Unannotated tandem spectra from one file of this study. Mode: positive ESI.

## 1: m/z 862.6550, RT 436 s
strong (>30%): 88.112
weak (<5%): 116.875 309.733 437.120 452.773 723.928 734.942 736.531 813.801

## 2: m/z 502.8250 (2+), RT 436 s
strong (>30%): 88.112 284.889 386.837 404.849
medium (5-30%): 164.930 266.879 306.873 368.827
weak (<5%): 488.975 809.835

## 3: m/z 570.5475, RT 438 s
strong (>30%): 570.548
medium (5-30%): 57.070 71.086 81.070 95.086 135.117 225.222 315.730
weak (<5%): 110.107 332.815

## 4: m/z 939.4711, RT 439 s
strong (>30%): 819.513
medium (5-30%): 73.803 110.526 206.748 271.723 819.367

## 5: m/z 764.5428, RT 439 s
strong (>30%): 195.003
medium (5-30%): 184.074 570.545 592.527 764.552
weak (<5%): 242.191 333.345

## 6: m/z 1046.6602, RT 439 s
strong (>30%): 1046.661
medium (5-30%): 73.933 448.000 739.931 1030.246
weak (<5%): 121.035 124.024

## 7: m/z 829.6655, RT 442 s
strong (>30%): 88.112
medium (5-30%): 138.492 214.784 665.524
weak (<5%): 76.185

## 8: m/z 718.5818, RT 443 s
strong (>30%): 184.073
medium (5-30%): 538.519

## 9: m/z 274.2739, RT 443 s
strong (>30%): 274.274
weak (<5%): 256.264

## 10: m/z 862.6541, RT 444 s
strong (>30%): 88.112
medium (5-30%): 313.272 602.520
weak (<5%): 321.760 443.125

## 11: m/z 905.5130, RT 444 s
strong (>30%): 286.991 905.505
medium (5-30%): 104.861 346.132 388.028

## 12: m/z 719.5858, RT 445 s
strong (>30%): 184.073
medium (5-30%): 185.077 539.522
weak (<5%): 86.096 557.532

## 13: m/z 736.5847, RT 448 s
strong (>30%): 184.074
weak (<5%): 494.224 736.582

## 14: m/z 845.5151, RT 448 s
strong (>30%): 542.490 666.483 725.557
medium (5-30%): 86.096 845.519
weak (<5%): 146.982 543.497 603.595 666.374 667.489

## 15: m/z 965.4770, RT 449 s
strong (>30%): 542.491 666.484 725.552
medium (5-30%): 86.096 762.250

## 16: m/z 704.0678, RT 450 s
strong (>30%): 184.073
medium (5-30%): 185.077

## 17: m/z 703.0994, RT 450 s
strong (>30%): 184.073

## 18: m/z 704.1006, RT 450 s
strong (>30%): 184.073
weak (<5%): 86.096 185.077

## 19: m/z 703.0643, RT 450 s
strong (>30%): 184.073

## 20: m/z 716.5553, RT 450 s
strong (>30%): 184.073
medium (5-30%): 575.490
weak (<5%): 59.049 87.900 135.829 716.556

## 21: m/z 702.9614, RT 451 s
strong (>30%): 184.073

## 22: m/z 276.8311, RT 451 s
strong (>30%): 54.547 68.534 73.585 83.920 101.386 108.715 124.769 161.510 236.068 271.341

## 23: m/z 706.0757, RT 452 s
strong (>30%): 184.073 185.077
medium (5-30%): 186.078
weak (<5%): 86.096

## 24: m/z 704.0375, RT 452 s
strong (>30%): 184.073
weak (<5%): 86.097 185.077

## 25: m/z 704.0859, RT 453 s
strong (>30%): 184.073
medium (5-30%): 185.077
weak (<5%): 86.096

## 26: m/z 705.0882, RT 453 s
strong (>30%): 184.073
medium (5-30%): 185.077
weak (<5%): 86.096 186.078

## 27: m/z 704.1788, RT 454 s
strong (>30%): 184.073
medium (5-30%): 185.077

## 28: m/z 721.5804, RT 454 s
strong (>30%): 184.074
weak (<5%): 59.061 189.179 425.124 498.543

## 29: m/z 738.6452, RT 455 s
strong (>30%): 184.073
weak (<5%): 86.096

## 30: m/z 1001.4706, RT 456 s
strong (>30%): 286.991 881.509
medium (5-30%): 118.003 184.136 299.171 457.126 903.490

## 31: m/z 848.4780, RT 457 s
strong (>30%): 146.982 669.445 728.527
medium (5-30%): 73.956 97.903 328.917 412.060 448.879 540.643 545.453

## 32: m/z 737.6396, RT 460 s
strong (>30%): 184.073

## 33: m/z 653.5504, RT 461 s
strong (>30%): 653.551
medium (5-30%): 57.070 81.070 83.085 85.101 95.086 117.069 164.103 292.727 489.235

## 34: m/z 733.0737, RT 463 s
strong (>30%): 184.073
weak (<5%): 86.096 185.077

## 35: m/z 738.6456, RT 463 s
strong (>30%): 184.074

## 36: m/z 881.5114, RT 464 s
strong (>30%): 286.990 881.518
medium (5-30%): 133.028 197.795 219.941 459.287 540.449 775.847

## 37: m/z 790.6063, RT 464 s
strong (>30%): 184.074
medium (5-30%): 732.551
weak (<5%): 91.375

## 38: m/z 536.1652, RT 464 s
strong (>30%): 299.062
medium (5-30%): 73.047 149.045 167.056 223.063 239.095 281.052 344.976 359.030 415.039

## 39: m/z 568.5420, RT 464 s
strong (>30%): 59.061
weak (<5%): 78.893 207.226 339.332 407.216 472.689

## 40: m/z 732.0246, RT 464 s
strong (>30%): 184.073
weak (<5%): 86.096

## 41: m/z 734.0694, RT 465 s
strong (>30%): 184.073
medium (5-30%): 185.077
weak (<5%): 86.096

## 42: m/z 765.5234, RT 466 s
strong (>30%): 624.508
medium (5-30%): 95.086 184.074 578.522 580.528 623.505
weak (<5%): 57.070 81.070 85.101 579.531

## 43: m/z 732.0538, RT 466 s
strong (>30%): 184.073

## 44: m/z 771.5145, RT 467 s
strong (>30%): 184.073 195.003
medium (5-30%): 185.077 577.520 599.499 771.510

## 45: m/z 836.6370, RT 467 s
strong (>30%): 88.112
medium (5-30%): 577.517

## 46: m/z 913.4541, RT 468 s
strong (>30%): 793.496
medium (5-30%): 66.972 184.073 198.975 351.334 367.154 872.375 913.450

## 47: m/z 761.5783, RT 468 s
strong (>30%): 184.073 185.077
medium (5-30%): 186.078 577.519
weak (<5%): 86.096 187.081 761.586

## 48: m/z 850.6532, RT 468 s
strong (>30%): 102.128
medium (5-30%): 80.065 528.637 577.517

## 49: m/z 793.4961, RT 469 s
strong (>30%): 184.074 198.975 793.494
medium (5-30%): 185.077
weak (<5%): 86.097 95.875 126.943 482.538 501.312 652.530

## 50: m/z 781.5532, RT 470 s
strong (>30%): 184.073
medium (5-30%): 86.097 146.982 598.490 722.478
weak (<5%): 576.505 781.556

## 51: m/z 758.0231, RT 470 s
strong (>30%): 184.073

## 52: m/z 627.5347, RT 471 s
strong (>30%): 81.070 341.306 627.534
medium (5-30%): 57.070 67.054 71.086 95.086 133.102 231.798 380.941

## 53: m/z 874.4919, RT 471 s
strong (>30%): 571.467 695.458 754.533
medium (5-30%): 146.982 171.928 221.062 455.666 538.910 691.070 715.993

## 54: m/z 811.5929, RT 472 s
strong (>30%): 184.074
medium (5-30%): 185.077 186.078 207.999 627.531
weak (<5%): 120.967 121.884 130.075 341.304 370.699

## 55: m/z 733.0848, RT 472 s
strong (>30%): 184.074
weak (<5%): 86.097 185.077

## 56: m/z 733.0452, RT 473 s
strong (>30%): 184.073
weak (<5%): 86.096 185.077

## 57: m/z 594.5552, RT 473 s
strong (>30%): 59.061
medium (5-30%): 126.947 374.167
weak (<5%): 51.055 54.015

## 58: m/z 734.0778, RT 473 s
strong (>30%): 184.074
medium (5-30%): 185.077
weak (<5%): 86.096

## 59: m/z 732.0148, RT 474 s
strong (>30%): 184.074

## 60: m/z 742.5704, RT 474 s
strong (>30%): 184.073
medium (5-30%): 601.510
weak (<5%): 312.262

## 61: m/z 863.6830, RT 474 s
strong (>30%): 184.074 603.532
medium (5-30%): 521.130 579.444
weak (<5%): 83.992 107.879 109.974 182.194 420.134 592.353

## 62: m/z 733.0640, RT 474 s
strong (>30%): 184.073
weak (<5%): 86.096 185.077

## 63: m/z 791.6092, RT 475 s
strong (>30%): 184.073
medium (5-30%): 185.077 650.521 733.550

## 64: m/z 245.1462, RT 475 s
strong (>30%): 74.762 76.859 91.310 91.776 96.087 98.304 138.546 141.842

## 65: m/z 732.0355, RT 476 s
strong (>30%): 184.073

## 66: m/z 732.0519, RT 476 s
strong (>30%): 184.073

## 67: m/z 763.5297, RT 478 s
strong (>30%): 578.523
medium (5-30%): 95.086 184.074 185.077 186.078 341.305 342.308 577.518
weak (<5%): 81.070 97.101

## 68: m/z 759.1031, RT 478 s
strong (>30%): 184.073
weak (<5%): 86.096 185.077

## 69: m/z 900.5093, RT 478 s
strong (>30%): 146.982 597.486 721.479 780.550
medium (5-30%): 86.096
weak (<5%): 110.960

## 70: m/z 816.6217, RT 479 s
strong (>30%): 184.074
medium (5-30%): 758.565

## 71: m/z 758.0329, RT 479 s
strong (>30%): 184.073

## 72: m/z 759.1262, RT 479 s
strong (>30%): 184.073
weak (<5%): 86.096 185.077

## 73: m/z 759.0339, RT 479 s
strong (>30%): 184.073
weak (<5%): 86.096 185.077

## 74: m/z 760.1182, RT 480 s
strong (>30%): 184.073
medium (5-30%): 185.077
weak (<5%): 86.097 186.078

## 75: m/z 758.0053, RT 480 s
strong (>30%): 184.073

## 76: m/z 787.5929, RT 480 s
strong (>30%): 184.073 185.077 603.535
medium (5-30%): 81.070 186.078
weak (<5%): 80.929 95.086 241.764 539.121 581.831

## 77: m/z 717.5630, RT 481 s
strong (>30%): 184.073
medium (5-30%): 576.507

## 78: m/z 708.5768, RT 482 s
strong (>30%): 184.073 262.253
medium (5-30%): 54.914 75.989 345.996 378.922 528.510 619.777 694.575

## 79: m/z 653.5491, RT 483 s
strong (>30%): 653.549
medium (5-30%): 85.102 101.041 211.110

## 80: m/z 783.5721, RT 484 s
strong (>30%): 184.074
weak (<5%): 86.097

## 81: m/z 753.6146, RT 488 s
strong (>30%): 184.073
weak (<5%): 86.097 753.614

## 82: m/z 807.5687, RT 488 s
strong (>30%): 184.073 624.505
medium (5-30%): 86.097 146.982 748.492 807.575
weak (<5%): 121.147 544.106 616.921 790.351

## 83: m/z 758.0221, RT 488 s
strong (>30%): 184.073
weak (<5%): 86.096

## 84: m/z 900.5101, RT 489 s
strong (>30%): 146.982 597.484 721.474 780.550
medium (5-30%): 77.110 86.097 468.835 555.290 770.364 894.295

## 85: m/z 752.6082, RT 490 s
strong (>30%): 184.073

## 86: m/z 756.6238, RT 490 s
strong (>30%): 184.073 185.077
medium (5-30%): 186.078
weak (<5%): 86.097 756.613

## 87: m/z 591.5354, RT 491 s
strong (>30%): 591.531
medium (5-30%): 81.070 83.086 97.101 109.102 123.118 341.305 435.933 443.509 547.794

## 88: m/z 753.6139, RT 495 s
strong (>30%): 184.073
weak (<5%): 753.615

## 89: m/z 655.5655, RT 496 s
strong (>30%): 655.562
medium (5-30%): 57.070 81.070 95.086 123.117 126.109 133.101 246.038 460.763 540.887

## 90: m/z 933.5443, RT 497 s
strong (>30%): 286.990 933.543
medium (5-30%): 656.569
weak (<5%): 264.162 268.980

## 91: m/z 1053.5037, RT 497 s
strong (>30%): 286.991 933.545
medium (5-30%): 164.920 207.986 223.892 399.930 425.052 517.525 1053.495

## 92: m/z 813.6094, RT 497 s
strong (>30%): 184.073 185.077
medium (5-30%): 186.078 629.549
weak (<5%): 187.082 813.604

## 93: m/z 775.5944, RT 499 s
strong (>30%): 184.073 185.077
medium (5-30%): 186.078 385.274 386.277 390.277 391.280
weak (<5%): 775.592

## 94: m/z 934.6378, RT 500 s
strong (>30%): 286.990 341.304 629.552
medium (5-30%): 81.070 234.107 287.994 393.476 925.153
weak (<5%): 148.876 550.987

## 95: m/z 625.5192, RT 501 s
strong (>30%): 341.304
medium (5-30%): 248.725 300.246 553.703

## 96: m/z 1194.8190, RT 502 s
strong (>30%): 563.230 619.289 675.351 729.286 731.412
medium (5-30%): 127.957 216.902 629.620 785.338 787.481

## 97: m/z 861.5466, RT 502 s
strong (>30%): 184.074 283.019
medium (5-30%): 579.537 861.547
weak (<5%): 601.518

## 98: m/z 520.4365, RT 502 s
strong (>30%): 177.055 184.073
medium (5-30%): 57.070 233.117
weak (<5%): 71.086 85.101 102.128 177.837 195.065 420.126

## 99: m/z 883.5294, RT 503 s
strong (>30%): 286.990 883.529
medium (5-30%): 172.153 313.866 323.271 347.739 418.125 432.493 606.552 768.930

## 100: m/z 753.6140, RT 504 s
strong (>30%): 184.073
weak (<5%): 753.608

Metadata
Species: Homo sapiens
Acquired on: Thermo Q Exactive Orbitrap
Strain: LNCaP AI
Material: LNCaP AI cells
Extract: butanol-methanol (1:1)
Method: positive polarity, reversed-phase C18
Sample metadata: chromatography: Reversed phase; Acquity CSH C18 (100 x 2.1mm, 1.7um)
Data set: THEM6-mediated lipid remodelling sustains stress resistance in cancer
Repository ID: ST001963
